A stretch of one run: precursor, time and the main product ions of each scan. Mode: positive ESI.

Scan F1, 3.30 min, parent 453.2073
+++ [above 50% of base peak]: m/z 453.207
+ [below 15%]: m/z 93.049, 110.076, 130.084, 136.075, 175.119, 210.100, 323.014, 340.203, 359.257

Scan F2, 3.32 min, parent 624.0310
+++ [above 50% of base peak]: m/z 622.028
+ [below 15%]: m/z 393.970, 455.987, 475.992, 477.988, 540.004, 558.015, 624.032

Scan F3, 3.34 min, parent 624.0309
+++ [above 50% of base peak]: m/z 622.029
+ [below 15%]: m/z 393.969, 413.976, 455.987, 475.991, 477.987, 540.004, 558.015, 624.032

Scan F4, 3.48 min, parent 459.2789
+++ [above 50% of base peak]: m/z 133.086
++ [15-50%]: m/z 136.079, 177.111
+ [below 15%]: m/z 129.104, 134.090, 221.136, 283.171, 303.084, 327.202, 371.226

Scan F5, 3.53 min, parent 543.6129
+++ [above 50% of base peak]: m/z 213.086, 226.153, 284.123, 471.327
++ [15-50%]: m/z 127.048, 129.102, 147.115, 201.121, 227.157, 246.186

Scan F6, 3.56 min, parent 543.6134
+++ [above 50% of base peak]: m/z 129.101, 213.084, 226.155, 284.122
++ [15-50%]: m/z 120.080, 172.081, 173.058, 241.133, 246.177, 286.135

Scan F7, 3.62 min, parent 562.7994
+++ [above 50% of base peak]: m/z 136.077, 155.081
++ [15-50%]: m/z 129.100, 137.079, 156.011, 167.079, 169.137, 192.100, 318.138, 437.199

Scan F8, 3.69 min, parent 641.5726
+++ [above 50% of base peak]: m/z 129.103, 199.106, 216.135, 226.116, 297.192, 315.202
++ [15-50%]: m/z 115.085, 227.102, 269.118, 498.269

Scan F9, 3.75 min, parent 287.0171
+++ [above 50% of base peak]: m/z 108.044, 156.010
++ [15-50%]: m/z 92.048, 109.046
+ [below 15%]: m/z 93.055, 130.014, 132.010, 157.014, 184.066, 204.022

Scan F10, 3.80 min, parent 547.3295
+++ [above 50% of base peak]: m/z 133.086
++ [15-50%]: m/z 134.092, 177.112
+ [below 15%]: m/z 129.101, 131.069, 175.096, 221.136, 234.141, 239.137, 482.251

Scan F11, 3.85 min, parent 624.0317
+++ [above 50% of base peak]: m/z 622.029
+ [below 15%]: m/z 331.953, 393.969, 413.976, 455.988, 475.992, 477.989, 540.004, 558.014, 624.032

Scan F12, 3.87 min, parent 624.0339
+++ [above 50% of base peak]: m/z 622.028
+ [below 15%]: m/z 393.970, 413.976, 455.985, 475.992, 477.988, 540.004, 558.014, 624.034

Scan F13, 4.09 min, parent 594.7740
+++ [above 50% of base peak]: m/z 136.076, 223.108
++ [15-50%]: m/z 120.079, 129.102, 166.087, 267.138, 279.132, 352.147, 362.133, 380.149

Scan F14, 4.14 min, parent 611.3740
+++ [above 50% of base peak]: m/z 211.143, 310.212
++ [15-50%]: m/z 183.151, 212.147, 227.096, 311.217, 397.249, 425.270, 425.284, 496.310

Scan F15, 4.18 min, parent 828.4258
+++ [above 50% of base peak]: m/z 129.102
++ [15-50%]: m/z 120.081, 187.072, 212.104, 215.131, 226.116, 240.128, 244.132, 313.179, 625.283

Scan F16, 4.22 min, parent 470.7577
+++ [above 50% of base peak]: m/z 120.081
++ [15-50%]: m/z 130.086, 171.113, 207.112, 233.163, 248.159, 349.203, 446.257
+ [below 15%]: m/z 147.111, 181.096

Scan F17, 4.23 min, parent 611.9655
+++ [above 50% of base peak]: m/z 237.122
++ [15-50%]: m/z 110.070, 120.083, 129.100, 136.074, 166.062, 207.123, 235.119, 238.125, 265.115

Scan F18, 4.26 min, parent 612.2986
+++ [above 50% of base peak]: m/z 237.123
++ [15-50%]: m/z 110.071, 120.081, 136.076, 235.118, 589.326
+ [below 15%]: m/z 147.114, 166.062, 238.128, 382.192

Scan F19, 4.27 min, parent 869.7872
+++ [above 50% of base peak]: m/z 197.126
++ [15-50%]: m/z 110.071, 169.132, 268.195, 296.192, 547.285, 548.274, 602.315, 646.357, 741.371

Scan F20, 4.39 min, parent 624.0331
+++ [above 50% of base peak]: m/z 622.028
+ [below 15%]: m/z 331.954, 393.970, 455.986, 475.992, 477.988, 540.005, 558.014, 624.031

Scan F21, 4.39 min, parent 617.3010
+++ [above 50% of base peak]: m/z 237.123, 540.004
++ [15-50%]: m/z 110.072, 120.081, 129.102, 136.075, 147.111, 235.119, 265.117, 477.985

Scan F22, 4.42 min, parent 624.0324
+++ [above 50% of base peak]: m/z 622.028
+ [below 15%]: m/z 393.970, 455.985, 475.992, 477.987, 540.005, 558.015

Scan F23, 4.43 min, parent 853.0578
+++ [above 50% of base peak]: m/z 104.052, 292.077, 305.091, 408.099, 431.143, 465.123
++ [15-50%]: m/z 175.123, 242.118, 402.250, 467.227

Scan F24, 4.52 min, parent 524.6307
+++ [above 50% of base peak]: m/z 120.080, 233.164
++ [15-50%]: m/z 121.081, 129.102, 159.076, 159.112, 173.124, 175.119, 261.161, 270.147

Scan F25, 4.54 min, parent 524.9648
+++ [above 50% of base peak]: m/z 120.081, 233.165
++ [15-50%]: m/z 129.101, 158.095, 159.076, 159.111, 169.098, 183.114, 240.129, 270.145

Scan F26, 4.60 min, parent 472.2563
+++ [above 50% of base peak]: m/z 472.254
++ [15-50%]: m/z 133.090, 142.055, 155.082, 210.120, 317.044, 325.201, 331.243, 426.081, 469.241

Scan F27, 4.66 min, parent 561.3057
+++ [above 50% of base peak]: m/z 188.069
++ [15-50%]: m/z 110.071, 146.059, 159.091, 166.058, 189.072, 205.097, 220.105, 237.134, 350.220

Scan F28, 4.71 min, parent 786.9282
+++ [above 50% of base peak]: m/z 233.165
++ [15-50%]: m/z 120.078, 129.101, 176.097, 254.148, 261.157, 262.161, 332.188, 401.225, 402.230

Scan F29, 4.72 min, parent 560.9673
+++ [above 50% of base peak]: m/z 188.069
++ [15-50%]: m/z 110.069, 120.081, 159.093, 205.097, 206.102, 209.142, 223.154, 237.132, 521.296

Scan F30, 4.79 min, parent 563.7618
+++ [above 50% of base peak]: m/z 235.119, 237.123
++ [15-50%]: m/z 120.081, 136.074, 174.090, 219.135, 283.143, 382.190, 400.161, 513.250

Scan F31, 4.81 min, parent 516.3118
+++ [above 50% of base peak]: m/z 102.067, 133.085
++ [15-50%]: m/z 120.080, 124.079, 129.098, 134.090, 146.095, 169.094, 175.094, 177.113

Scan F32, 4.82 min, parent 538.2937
+++ [above 50% of base peak]: m/z 538.296
++ [15-50%]: m/z 120.080, 206.100, 251.121, 446.257
+ [below 15%]: m/z 133.086, 147.111, 181.099, 233.162, 535.293

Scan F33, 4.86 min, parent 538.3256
+++ [above 50% of base peak]: m/z 133.085
++ [15-50%]: m/z 102.067, 120.083, 124.079, 146.093, 177.110, 251.119, 446.249
+ [below 15%]: m/z 155.099, 175.093

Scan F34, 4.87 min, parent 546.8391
+++ [above 50% of base peak]: m/z 133.086, 144.077, 177.112
++ [15-50%]: m/z 102.066, 155.100, 166.089, 173.123, 221.137, 419.226, 507.283

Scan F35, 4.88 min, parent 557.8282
+++ [above 50% of base peak]: m/z 120.080, 133.085, 144.073, 177.112
++ [15-50%]: m/z 124.080, 175.097, 185.163, 199.101, 221.137, 325.226

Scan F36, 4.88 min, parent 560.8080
+++ [above 50% of base peak]: m/z 560.809
++ [15-50%]: m/z 110.071, 144.078, 558.305
+ [below 15%]: m/z 120.079, 133.085, 166.063, 177.115, 188.075, 398.737

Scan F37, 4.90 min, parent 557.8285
+++ [above 50% of base peak]: m/z 129.104, 130.082, 133.087, 173.128, 185.160, 205.091, 211.141, 213.163, 260.200, 317.047

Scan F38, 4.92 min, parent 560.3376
+++ [above 50% of base peak]: m/z 102.067, 133.085, 177.111
++ [15-50%]: m/z 117.090, 124.078, 146.094, 155.100, 175.095
+ [below 15%]: m/z 159.095, 221.134

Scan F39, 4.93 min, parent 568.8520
+++ [above 50% of base peak]: m/z 133.085, 177.112
++ [15-50%]: m/z 102.067, 124.080, 144.076, 155.097, 166.089, 221.140
+ [below 15%]: m/z 178.116, 265.165

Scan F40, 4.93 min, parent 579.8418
+++ [above 50% of base peak]: m/z 133.085, 144.077, 177.113
++ [15-50%]: m/z 102.068, 166.090, 188.101, 221.137, 262.120
+ [below 15%]: m/z 199.125, 481.258

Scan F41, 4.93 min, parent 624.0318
+++ [above 50% of base peak]: m/z 622.029
+ [below 15%]: m/z 393.969, 413.975, 455.985, 475.991, 477.989, 540.004, 558.016

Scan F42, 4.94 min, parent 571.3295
+++ [above 50% of base peak]: m/z 133.085, 177.112
++ [15-50%]: m/z 124.078, 144.077, 155.085, 166.060, 166.093, 168.113, 221.138, 283.139

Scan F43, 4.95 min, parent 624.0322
+++ [above 50% of base peak]: m/z 622.029
+ [below 15%]: m/z 393.970, 455.986, 475.992, 477.987, 540.004, 558.014

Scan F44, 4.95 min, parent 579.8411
+++ [above 50% of base peak]: m/z 133.085, 144.078, 177.112, 188.106
++ [15-50%]: m/z 134.089, 226.117, 265.166, 277.088, 283.183, 545.266

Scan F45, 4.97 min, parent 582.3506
+++ [above 50% of base peak]: m/z 133.086
++ [15-50%]: m/z 102.067, 124.080, 129.101, 146.094, 155.099, 177.111
+ [below 15%]: m/z 111.074, 113.059, 221.134

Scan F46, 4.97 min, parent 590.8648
+++ [above 50% of base peak]: m/z 133.084, 177.111
++ [15-50%]: m/z 102.067, 144.075, 155.100, 166.090
+ [below 15%]: m/z 134.087, 146.093, 188.106, 221.140

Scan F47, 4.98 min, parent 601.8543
+++ [above 50% of base peak]: m/z 133.086, 144.077, 177.110
++ [15-50%]: m/z 124.080, 166.090, 221.138
+ [below 15%]: m/z 129.101, 188.103, 265.160, 521.291

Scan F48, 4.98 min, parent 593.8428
+++ [above 50% of base peak]: m/z 133.086, 177.110
++ [15-50%]: m/z 102.069, 144.078, 166.088, 221.139, 349.181
+ [below 15%]: m/z 122.068, 124.081, 134.088

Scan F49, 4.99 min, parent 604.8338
+++ [above 50% of base peak]: m/z 604.836
++ [15-50%]: m/z 133.086
+ [below 15%]: m/z 129.104, 142.034, 144.075, 166.089, 177.112, 188.100, 251.077, 601.817

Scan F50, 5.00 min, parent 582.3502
+++ [above 50% of base peak]: m/z 133.086, 177.113
++ [15-50%]: m/z 102.068, 111.077, 124.081, 129.101, 155.096, 185.092, 226.122, 558.018

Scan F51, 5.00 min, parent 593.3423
+++ [above 50% of base peak]: m/z 133.086, 177.111
++ [15-50%]: m/z 102.068, 117.091, 124.078, 134.085, 144.075, 166.089, 175.097, 221.138

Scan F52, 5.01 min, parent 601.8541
+++ [above 50% of base peak]: m/z 133.087, 144.078, 177.111
++ [15-50%]: m/z 89.058, 124.082, 166.086, 218.104, 228.130, 393.866, 579.329

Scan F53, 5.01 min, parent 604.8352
+++ [above 50% of base peak]: m/z 102.067, 133.085, 604.826
++ [15-50%]: m/z 111.072, 134.087, 146.091, 155.096, 175.097, 177.111, 221.134

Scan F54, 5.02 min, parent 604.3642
+++ [above 50% of base peak]: m/z 102.067, 133.086, 177.112
++ [15-50%]: m/z 117.091, 124.079, 155.098
+ [below 15%]: m/z 111.072, 134.089, 146.094, 168.105

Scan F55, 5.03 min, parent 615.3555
+++ [above 50% of base peak]: m/z 133.085, 144.076, 177.111
++ [15-50%]: m/z 102.066, 124.081, 155.097, 166.090, 221.136
+ [below 15%]: m/z 178.113, 188.103

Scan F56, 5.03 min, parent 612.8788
+++ [above 50% of base peak]: m/z 133.085, 177.113
++ [15-50%]: m/z 144.078, 221.136
+ [below 15%]: m/z 102.066, 134.091, 146.093, 155.099, 175.096, 188.104

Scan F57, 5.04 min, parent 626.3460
+++ [above 50% of base peak]: m/z 623.030, 626.346
++ [15-50%]: m/z 624.034
+ [below 15%]: m/z 133.087, 144.076, 177.110, 221.138, 541.001, 622.024, 623.842

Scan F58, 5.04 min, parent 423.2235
+++ [above 50% of base peak]: m/z 138.034, 147.036, 160.045, 177.113, 233.067, 240.111, 251.079, 277.093, 423.218
++ [15-50%]: m/z 218.102

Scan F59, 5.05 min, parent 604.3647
+++ [above 50% of base peak]: m/z 102.068, 133.086, 146.093, 177.112
++ [15-50%]: m/z 124.078, 136.076, 155.098, 166.089, 178.119, 221.130

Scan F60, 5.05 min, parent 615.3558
+++ [above 50% of base peak]: m/z 133.085, 177.111
++ [15-50%]: m/z 120.079, 131.076, 144.075, 155.097, 178.118, 221.138, 283.169, 523.285

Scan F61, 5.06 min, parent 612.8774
+++ [above 50% of base peak]: m/z 124.081, 133.084, 144.075, 177.110
++ [15-50%]: m/z 129.104, 146.095, 178.111, 264.183, 272.157, 295.029

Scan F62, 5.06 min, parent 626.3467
+++ [above 50% of base peak]: m/z 623.029
++ [15-50%]: m/z 133.086, 541.006, 624.032, 626.344
+ [below 15%]: m/z 102.069, 155.099, 177.111, 478.985, 622.033

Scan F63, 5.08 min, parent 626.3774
+++ [above 50% of base peak]: m/z 133.086, 623.030
++ [15-50%]: m/z 102.067, 124.080, 177.112, 624.031
+ [below 15%]: m/z 146.094, 155.099, 541.008, 622.024

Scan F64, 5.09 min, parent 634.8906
+++ [above 50% of base peak]: m/z 133.086, 177.111
++ [15-50%]: m/z 102.067, 124.078, 144.077, 146.094, 155.098, 221.138
+ [below 15%]: m/z 166.089, 188.104

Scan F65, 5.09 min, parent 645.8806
+++ [above 50% of base peak]: m/z 133.086, 144.077, 177.111
++ [15-50%]: m/z 102.066, 129.102, 159.097, 166.087, 188.101, 221.136, 644.011

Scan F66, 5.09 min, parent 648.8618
+++ [above 50% of base peak]: m/z 648.860
+ [below 15%]: m/z 129.102, 133.086, 144.076, 166.089, 177.112, 182.063, 188.101, 645.856, 646.850

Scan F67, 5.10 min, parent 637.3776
+++ [above 50% of base peak]: m/z 133.088
++ [15-50%]: m/z 102.067, 124.081, 144.079, 146.095, 155.099, 166.091, 175.096, 177.114, 602.034

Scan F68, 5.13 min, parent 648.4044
+++ [above 50% of base peak]: m/z 133.088, 177.115
++ [15-50%]: m/z 102.069, 124.083, 155.102
+ [below 15%]: m/z 111.073, 113.064, 146.097, 168.110, 221.143

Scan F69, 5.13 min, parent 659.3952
+++ [above 50% of base peak]: m/z 133.088, 144.080, 177.115
++ [15-50%]: m/z 102.069, 117.092, 134.090, 155.102, 166.094, 178.121, 221.142

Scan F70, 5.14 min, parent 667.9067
+++ [above 50% of base peak]: m/z 133.089, 144.079, 166.094, 177.115
++ [15-50%]: m/z 102.069, 131.073, 175.102, 188.107, 221.141, 232.131

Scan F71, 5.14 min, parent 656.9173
+++ [above 50% of base peak]: m/z 133.088, 177.116
++ [15-50%]: m/z 144.079
+ [below 15%]: m/z 102.069, 124.083, 134.091, 146.096, 221.141, 283.182, 655.356

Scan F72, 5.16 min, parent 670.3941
+++ [above 50% of base peak]: m/z 133.087, 177.114
++ [15-50%]: m/z 102.068, 124.081, 144.076, 146.093, 155.099, 221.140
+ [below 15%]: m/z 168.107, 265.160

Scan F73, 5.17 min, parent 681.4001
+++ [above 50% of base peak]: m/z 133.086, 177.112
++ [15-50%]: m/z 144.078, 166.091, 221.139
+ [below 15%]: m/z 102.068, 134.089, 155.099, 178.116, 188.104

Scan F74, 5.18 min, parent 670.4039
+++ [above 50% of base peak]: m/z 133.085
++ [15-50%]: m/z 102.067, 124.081, 146.093, 155.098, 177.112, 221.135
+ [below 15%]: m/z 111.073, 199.129, 602.008

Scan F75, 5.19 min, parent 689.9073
+++ [above 50% of base peak]: m/z 133.086, 177.112, 188.103, 602.022
++ [15-50%]: m/z 144.075, 166.091, 221.138, 265.166, 539.997, 622.030

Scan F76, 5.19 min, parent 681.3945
+++ [above 50% of base peak]: m/z 133.085, 144.076, 177.112
++ [15-50%]: m/z 124.078, 129.103, 155.095, 178.116, 188.102
+ [below 15%]: m/z 113.065, 166.090

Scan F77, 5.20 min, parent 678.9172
+++ [above 50% of base peak]: m/z 133.087, 144.074, 177.113
++ [15-50%]: m/z 124.078, 129.100, 135.095, 166.087, 199.122, 221.139, 357.204

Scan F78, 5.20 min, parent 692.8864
+++ [above 50% of base peak]: m/z 133.086, 177.112, 692.890
++ [15-50%]: m/z 102.067, 124.080, 146.093, 155.098, 540.003, 602.021, 622.029

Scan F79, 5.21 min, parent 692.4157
+++ [above 50% of base peak]: m/z 133.086
++ [15-50%]: m/z 102.067, 124.079, 146.093, 155.098, 177.111
+ [below 15%]: m/z 175.100, 178.117, 540.006, 602.015

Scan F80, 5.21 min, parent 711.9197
+++ [above 50% of base peak]: m/z 133.085, 144.077, 166.090, 177.112
++ [15-50%]: m/z 102.066, 131.069, 188.101, 210.116, 221.137, 232.125

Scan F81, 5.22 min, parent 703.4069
+++ [above 50% of base peak]: m/z 133.086, 144.077, 177.112
++ [15-50%]: m/z 166.088, 221.136
+ [below 15%]: m/z 102.068, 117.090, 146.091, 155.097, 188.101

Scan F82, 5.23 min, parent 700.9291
+++ [above 50% of base peak]: m/z 133.086, 177.112
++ [15-50%]: m/z 124.081, 144.077, 155.099, 188.102, 221.137
+ [below 15%]: m/z 102.069, 129.100, 134.089

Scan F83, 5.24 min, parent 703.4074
+++ [above 50% of base peak]: m/z 133.086, 177.113
++ [15-50%]: m/z 102.065, 129.102, 144.077, 166.087, 221.138, 227.099
+ [below 15%]: m/z 210.119, 213.084

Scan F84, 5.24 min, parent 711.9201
+++ [above 50% of base peak]: m/z 133.086, 177.112
++ [15-50%]: m/z 102.067, 124.079, 129.101, 144.075, 155.098, 166.086
+ [below 15%]: m/z 221.139, 265.164

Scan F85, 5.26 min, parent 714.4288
+++ [above 50% of base peak]: m/z 133.086
++ [15-50%]: m/z 102.067, 124.080, 134.088, 146.094, 155.098, 177.111
+ [below 15%]: m/z 117.092, 168.109, 221.139

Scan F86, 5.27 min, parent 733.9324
+++ [above 50% of base peak]: m/z 133.085, 144.076, 177.111
++ [15-50%]: m/z 166.090, 175.093, 188.102, 221.135
+ [below 15%]: m/z 134.087, 210.114, 254.138

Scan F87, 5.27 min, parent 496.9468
+++ [above 50% of base peak]: m/z 133.086, 138.031, 147.038, 177.113
++ [15-50%]: m/z 144.076, 160.045, 166.089, 174.070, 182.057, 277.095

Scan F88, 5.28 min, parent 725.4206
+++ [above 50% of base peak]: m/z 133.086, 177.111
++ [15-50%]: m/z 102.066, 144.078, 155.097, 166.089, 175.099, 178.120, 199.091, 199.119

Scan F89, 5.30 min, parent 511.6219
+++ [above 50% of base peak]: m/z 133.086, 138.032, 144.076, 147.036, 160.046, 177.111
++ [15-50%]: m/z 166.091, 174.072, 182.059, 233.069

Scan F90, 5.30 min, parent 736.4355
+++ [above 50% of base peak]: m/z 133.086
++ [15-50%]: m/z 102.067, 124.080, 146.096, 155.097, 177.112
+ [below 15%]: m/z 111.072, 134.090, 175.097, 221.135

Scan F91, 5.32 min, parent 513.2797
+++ [above 50% of base peak]: m/z 133.086, 138.032, 144.077, 160.046, 177.113, 511.278, 511.607, 513.280
++ [15-50%]: m/z 147.037, 182.060

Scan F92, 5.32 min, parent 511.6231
+++ [above 50% of base peak]: m/z 133.086, 144.076, 177.112
++ [15-50%]: m/z 124.080, 138.033, 147.036, 160.045, 182.061, 233.071, 277.096

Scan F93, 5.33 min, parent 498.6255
+++ [above 50% of base peak]: m/z 102.069, 133.086, 177.110
++ [15-50%]: m/z 124.080, 144.072, 146.091, 166.091, 221.135, 375.190, 393.214

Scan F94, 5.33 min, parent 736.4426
+++ [above 50% of base peak]: m/z 133.085
++ [15-50%]: m/z 129.101, 132.102, 146.097, 159.090, 166.089, 177.114, 203.136, 237.136, 350.215

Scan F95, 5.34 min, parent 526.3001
+++ [above 50% of base peak]: m/z 133.086, 138.033, 144.077, 147.037, 160.045, 177.113
++ [15-50%]: m/z 166.090, 182.059, 205.017, 233.068

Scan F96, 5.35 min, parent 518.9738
+++ [above 50% of base peak]: m/z 133.086, 144.077, 177.113
++ [15-50%]: m/z 102.067, 124.080, 137.062, 152.060, 166.090, 218.098, 221.138

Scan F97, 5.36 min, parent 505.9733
+++ [above 50% of base peak]: m/z 133.085, 177.111
++ [15-50%]: m/z 102.066, 124.082, 134.088
+ [below 15%]: m/z 113.056, 117.093, 146.092, 155.097, 465.403

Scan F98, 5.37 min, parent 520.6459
+++ [above 50% of base peak]: m/z 102.067, 133.086
++ [15-50%]: m/z 124.081, 146.093, 155.099, 177.112
+ [below 15%]: m/z 111.074, 131.070, 134.088, 221.137

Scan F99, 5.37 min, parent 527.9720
+++ [above 50% of base peak]: m/z 133.085, 177.111
++ [15-50%]: m/z 102.067, 124.080, 144.077, 146.093, 166.089, 221.139
+ [below 15%]: m/z 155.097, 437.232

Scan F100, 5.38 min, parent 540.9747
+++ [above 50% of base peak]: m/z 133.086, 138.032, 144.076, 160.046, 166.089, 177.111
++ [15-50%]: m/z 147.037, 182.060, 188.103, 221.137

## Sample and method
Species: Homo sapiens
MS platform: maXis
Preparation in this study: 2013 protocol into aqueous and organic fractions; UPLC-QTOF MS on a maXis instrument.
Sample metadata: method: aqueous extract, maXis; material: gastrointestinal mucosal biopsy or stool
Study: Human dataset
MassIVE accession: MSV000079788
